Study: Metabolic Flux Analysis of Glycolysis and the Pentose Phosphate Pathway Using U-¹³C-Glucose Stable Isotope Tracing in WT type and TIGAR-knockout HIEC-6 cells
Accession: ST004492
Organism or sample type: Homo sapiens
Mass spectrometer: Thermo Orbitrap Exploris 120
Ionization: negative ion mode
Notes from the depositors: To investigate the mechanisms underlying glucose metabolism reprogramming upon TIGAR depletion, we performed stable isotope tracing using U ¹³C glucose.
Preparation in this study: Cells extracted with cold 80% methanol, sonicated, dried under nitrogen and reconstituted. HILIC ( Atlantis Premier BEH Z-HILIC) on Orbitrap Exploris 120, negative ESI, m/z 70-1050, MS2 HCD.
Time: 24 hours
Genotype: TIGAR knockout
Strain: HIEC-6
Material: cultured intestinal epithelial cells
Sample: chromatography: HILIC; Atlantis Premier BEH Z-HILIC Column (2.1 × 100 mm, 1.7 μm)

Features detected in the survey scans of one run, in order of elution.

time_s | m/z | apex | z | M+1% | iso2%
376 | 274.8722 | 1.4e6 | - | - | -
376 | 197.8950 | 1.1e6 | - | - | -
376 | 510.0019 | 8.4e5 | - | - | -
376 | 280.4504 | 5.7e5 | - | - | -
376 | 519.4815 | 5.0e5 | 2 | 40 | -
376 | 397.9201 | 4.9e5 | 1 | 19 | 16
376 | 194.9008 | 4.5e5 | - | - | -
376 | 621.9294 | 3.9e5 | - | - | -
376 | 427.8514 | 3.3e5 | - | - | -
376 | 622.9270 | 2.8e5 | - | - | -
376 | 609.9609 | 2.3e5 | - | - | -
376 | 266.4845 | 2.2e5 | - | - | -
376 | 549.9515 | 2.2e5 | 2 | 106 | -
376 | 158.9391 | 1.4e6 | - | - | -
376 | 217.0030 | 8.7e5 | 1 | 7 | -
376 | 527.9579 | 4.5e5 | - | - | -
376 | 99.9256 | 3.5e5 | - | - | -
376 | 275.8722 | 3.3e5 | - | - | -
376 | 415.9308 | 3.2e5 | - | - | -
376 | 536.4568 | 2.4e5 | - | - | -
376 | 610.9302 | 2.3e5 | - | - | -
376 | 112.0516 | 2.2e5 | - | - | -
376 | 568.9195 | 9.4e5 | 1 | 20 | -
376 | 527.9704 | 6.2e5 | - | - | -
376 | 481.9419 | 3.8e5 | - | - | -
376 | 516.9730 | 2.8e5 | 2 | 33 | -
376 | 803.9473 | 2.7e5 | 1 | 34 | 40
376 | 130.0874 | 2.0e5 | - | - | -
376 | 594.9923 | 3.1e5 | - | - | -
377 | 304.9790 | 5.6e5 | - | - | -
377 | 218.9422 | 4.9e5 | - | - | -
377 | 296.8202 | 8.8e5 | 1 | 29 | -
377 | 193.0264 | 3.5e5 | - | - | -
377 | 425.0807 | 9.7e5 | 1 | 17 | 8
377 | 584.8880 | 3.6e5 | 1 | 18 | -
378 | 427.0873 | 4.3e5 | 1 | 30 | 30
378 | 200.8512 | 2.9e5 | - | - | -
378 | 481.9979 | 2.4e5 | 1 | 30 | -
378 | 481.0003 | 2.2e5 | - | - | -
378 | 229.0466 | 6.3e5 | 1 | 13 | 22
378 | 346.9823 | 4.9e5 | - | - | -
378 | 247.0572 | 3.2e5 | - | - | -
378 | 194.9010 | 3.1e5 | - | - | -
378 | 338.0664 | 1.0e6 | 1 | 14 | -
378 | 340.0730 | 4.3e5 | 1 | 21 | -
378 | 437.9914 | 3.2e5 | 1 | 21 | -
379 | 316.7790 | 1.2e6 | 1 | 34 | -
379 | 199.8510 | 1.2e6 | - | - | -
379 | 117.9287 | 1.2e6 | - | - | -
379 | 96.9696 | 7.3e5 | - | - | -
380 | 199.8510 | 1.1e6 | - | - | -
380 | 114.9341 | 6.2e5 | - | - | -
381 | 136.8917 | 1.8e6 | - | - | -
381 | 192.9114 | 1.0e6 | - | - | -
381 | 199.8510 | 9.7e5 | - | - | -
381 | 135.8948 | 6.4e5 | - | - | -
382 | 168.9894 | 6.1e5 | - | - | -
382 | 176.8953 | 8.5e5 | - | - | -
382 | 402.0109 | 2.3e5 | - | - | -
382 | 276.8205 | 5.6e5 | - | - | -
382 | 292.8367 | 5.4e5 | - | - | -
382 | 388.9929 | 2.3e5 | - | - | -
382 | 118.9269 | 4.1e5 | - | - | -
382 | 261.0728 | 2.2e5 | 1 | 20 | 17
383 | 216.8600 | 2.7e5 | - | - | -
383 | 354.0612 | 7.2e5 | 1 | 16 | -
383 | 356.0679 | 2.7e5 | - | - | -
384 | 114.9341 | 7.7e5 | - | - | -
384 | 134.0472 | 4.6e5 | - | - | -
384 | 610.0900 | 2.8e5 | 1 | 14 | -
384 | 141.0169 | 7.6e5 | - | - | -
384 | 78.9590 | 5.9e5 | - | - | -
384 | 168.9893 | 5.6e5 | - | - | -
384 | 615.1067 | 4.2e5 | - | - | -
385 | 137.8919 | 2.4e5 | - | - | -
386 | 114.9341 | 7.6e5 | - | - | -
386 | 96.9696 | 5.4e5 | - | - | -
386 | 747.0850 | 4.1e5 | 1 | 22 | 7
386 | 141.0169 | 7.8e5 | - | - | -
386 | 135.8948 | 6.5e5 | - | - | -
386 | 752.1017 | 3.1e5 | 1 | 15 | -
387 | 168.9893 | 5.1e5 | - | - | -
387 | 136.8917 | 1.9e6 | - | - | -
387 | 176.8953 | 9.0e5 | - | - | -
387 | 158.9391 | 8.5e5 | - | - | -
388 | 117.9287 | 1.7e6 | - | - | -
388 | 141.0169 | 9.0e5 | - | - | -
389 | 192.9114 | 1.2e6 | - | - | -
389 | 135.8948 | 7.1e5 | - | - | -
389 | 191.9838 | 4.8e5 | - | - | -
390 | 78.9590 | 4.7e5 | - | - | -
390 | 190.9860 | 2.1e5 | - | - | -
390 | 114.9341 | 7.4e5 | - | - | -
390 | 136.8917 | 1.9e6 | - | - | -
390 | 141.0169 | 9.7e5 | - | - | -
391 | 236.9712 | 1.0e6 | - | - | -
392 | 191.9838 | 4.6e5 | - | - | -
392 | 176.8953 | 8.7e5 | - | - | -
392 | 114.9341 | 7.0e5 | - | - | -
392 | 118.9183 | 3.5e5 | - | - | -
